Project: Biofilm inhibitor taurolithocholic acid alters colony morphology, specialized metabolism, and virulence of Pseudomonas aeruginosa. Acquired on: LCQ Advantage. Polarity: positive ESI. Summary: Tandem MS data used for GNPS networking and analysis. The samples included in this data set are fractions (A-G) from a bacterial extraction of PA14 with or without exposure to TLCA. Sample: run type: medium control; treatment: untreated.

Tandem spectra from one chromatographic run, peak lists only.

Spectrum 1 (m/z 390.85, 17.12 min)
mz,rel_int
148.87,100
278.59,87
166.66,54
260.46,25
259.73,4
112.62,4
358.75,2
258.36,2

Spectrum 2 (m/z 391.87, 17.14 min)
mz,rel_int
278.64,100
148.87,75
260.45,51
166.62,38
259.67,12
112.45,7
149.85,4
258.60,3
279.74,3
358.69,3

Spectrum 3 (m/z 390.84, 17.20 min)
mz,rel_int
148.86,100
278.62,83
166.70,47
260.37,21
166.10,4
259.46,4
112.61,3

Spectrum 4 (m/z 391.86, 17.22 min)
mz,rel_int
278.65,100
148.86,76
260.42,61
166.69,37
259.58,5
112.60,5
258.88,4
390.20,3
111.86,2

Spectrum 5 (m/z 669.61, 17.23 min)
mz,rel_int
669.91,100
445.59,72
653.65,31
278.57,28
565.91,27
506.97,22
508.42,21
500.52,20
581.04,15
437.86,14
650.34,10
571.66,9
343.65,9
568.78,9
647.77,5

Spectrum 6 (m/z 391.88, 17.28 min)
mz,rel_int
278.65,100
148.87,77
260.38,61
166.68,33
259.45,7
112.45,4
277.29,3
261.44,3
258.57,2

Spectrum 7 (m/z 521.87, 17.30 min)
mz,rel_int
409.62,100
395.48,73
351.28,13
521.79,9
297.59,6
333.55,6
505.73,3
408.70,3
283.36,3
394.12,2
337.28,2

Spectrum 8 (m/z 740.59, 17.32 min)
mz,rel_int
543.12,100
517.57,79
740.77,68
723.25,65
720.10,53
723.95,50
437.66,47
429.42,45
661.97,40
481.99,25
695.75,15
613.43,14

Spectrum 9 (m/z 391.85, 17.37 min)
mz,rel_int
278.63,100
148.85,76
260.42,56
166.65,27
259.53,8
112.43,6
277.72,3
258.17,2
165.99,2

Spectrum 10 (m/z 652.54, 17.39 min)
mz,rel_int
480.94,100
539.35,71
512.22,69
494.59,56
428.01,38
550.89,38
540.65,27
262.97,26
506.88,24
401.85,20
421.88,19
510.76,19
634.21,15
635.28,14

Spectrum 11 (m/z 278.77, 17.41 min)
mz,rel_int
204.48,100
166.52,61
278.73,49
148.80,48
260.55,23
202.91,17
263.63,12
242.68,11
249.86,10
233.90,7
259.73,7
248.36,6
225.84,6
164.97,6
234.72,5
264.60,5
232.62,4
261.91,4

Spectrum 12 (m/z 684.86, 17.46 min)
mz,rel_int
428.79,100
429.79,39
354.81,14
358.55,12
666.67,5
359.38,4
683.13,4
684.77,4
444.82,3
357.51,3
225.18,3
446.75,3
445.97,2

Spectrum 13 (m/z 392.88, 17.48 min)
mz,rel_int
279.66,100
148.79,90
278.69,62
261.45,58
149.86,41
166.65,31
260.32,30
167.69,17
150.85,8
280.66,7
259.21,6
113.48,6
112.57,6
278.03,3
257.87,3
111.78,3

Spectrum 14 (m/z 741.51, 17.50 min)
mz,rel_int
531.14,100
622.79,77
700.33,74
517.79,65
706.33,49
604.61,34
686.01,34
610.03,32
519.90,27
554.98,24
601.78,23

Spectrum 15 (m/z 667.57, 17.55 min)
mz,rel_int
667.93,100
475.23,38
572.60,32
526.49,32
641.19,21
595.02,18
517.87,15
496.54,11

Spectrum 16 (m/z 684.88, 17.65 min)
mz,rel_int
428.80,100
429.82,36
358.47,14
354.71,9
359.44,5
355.81,4
684.85,3
666.50,2

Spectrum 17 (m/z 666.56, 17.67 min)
mz,rel_int
610.05,100
436.90,93
525.16,17
651.58,16
508.52,12

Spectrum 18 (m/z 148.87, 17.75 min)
mz,rel_int
148.83,100
130.68,6
134.22,3
138.13,2
104.90,2
90.75,2
118.77,2

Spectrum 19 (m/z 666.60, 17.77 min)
mz,rel_int
477.83,100
524.59,61
606.32,47
621.09,40
245.74,39
443.91,31
516.46,25
608.75,19
538.63,16
541.82,13
526.57,9
593.49,7
666.79,6

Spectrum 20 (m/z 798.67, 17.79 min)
mz,rel_int
733.17,100
721.42,98
738.90,92
442.74,67
576.40,64
725.03,58
372.34,56
426.73,53
589.97,52
445.86,44
757.24,33
780.89,29
569.90,22
577.04,21
670.65,19
740.12,19
738.13,19
761.77,9

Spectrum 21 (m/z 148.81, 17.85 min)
mz,rel_int
148.76,100
130.63,25
116.41,8
72.71,3
106.78,2
92.72,2
105.88,2
134.48,2
117.37,1

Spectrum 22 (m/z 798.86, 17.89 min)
mz,rel_int
737.13,100
599.69,47
589.77,42
703.70,36
767.67,21
738.10,20
728.24,18
516.11,16
398.79,12
590.88,11
738.77,9
799.17,8
335.62,6

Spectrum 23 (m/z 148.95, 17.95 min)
mz,rel_int
148.87,100
130.65,11
106.72,3
120.84,3
116.62,3
86.45,2
131.35,2

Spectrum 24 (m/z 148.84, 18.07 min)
mz,rel_int
148.86,100
130.60,9
134.54,8
116.57,4
121.46,3
107.57,3
56.82,2
92.82,1
72.63,1
120.59,1

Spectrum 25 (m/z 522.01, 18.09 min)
mz,rel_int
409.62,100
395.49,59
521.86,16
351.08,9
333.62,8
377.64,4
297.62,4
365.43,2

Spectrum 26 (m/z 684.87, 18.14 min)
mz,rel_int
428.75,100
429.76,31
358.49,18
354.80,8
359.49,8
355.81,4
684.98,2

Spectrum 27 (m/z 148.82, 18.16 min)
mz,rel_int
148.83,100
116.57,11
130.50,5
134.54,4
131.74,3
106.76,2
129.68,2
72.65,2
120.55,2
112.84,1
85.94,1

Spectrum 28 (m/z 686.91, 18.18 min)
mz,rel_int
430.79,100
429.81,53
428.76,27
431.74,25
360.57,16
359.69,13
356.92,10
685.17,9
686.95,8
354.89,7
668.58,6
361.53,6
355.96,5
358.55,5
357.70,4
284.12,4
446.74,3

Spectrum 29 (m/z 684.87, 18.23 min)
mz,rel_int
428.72,100
429.77,52
358.39,18
354.77,11
359.46,9
684.88,7
355.69,5
371.25,3
298.19,3
444.65,3
238.44,3
650.33,3
285.77,3
299.09,2

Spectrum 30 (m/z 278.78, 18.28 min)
mz,rel_int
204.48,100
148.83,42
166.60,41
278.74,41
246.09,9
222.22,8
238.85,8
232.34,7
123.14,6
242.81,6
174.66,6
263.16,5
229.69,4
269.69,4
216.83,3
202.10,3
190.35,3
224.97,2
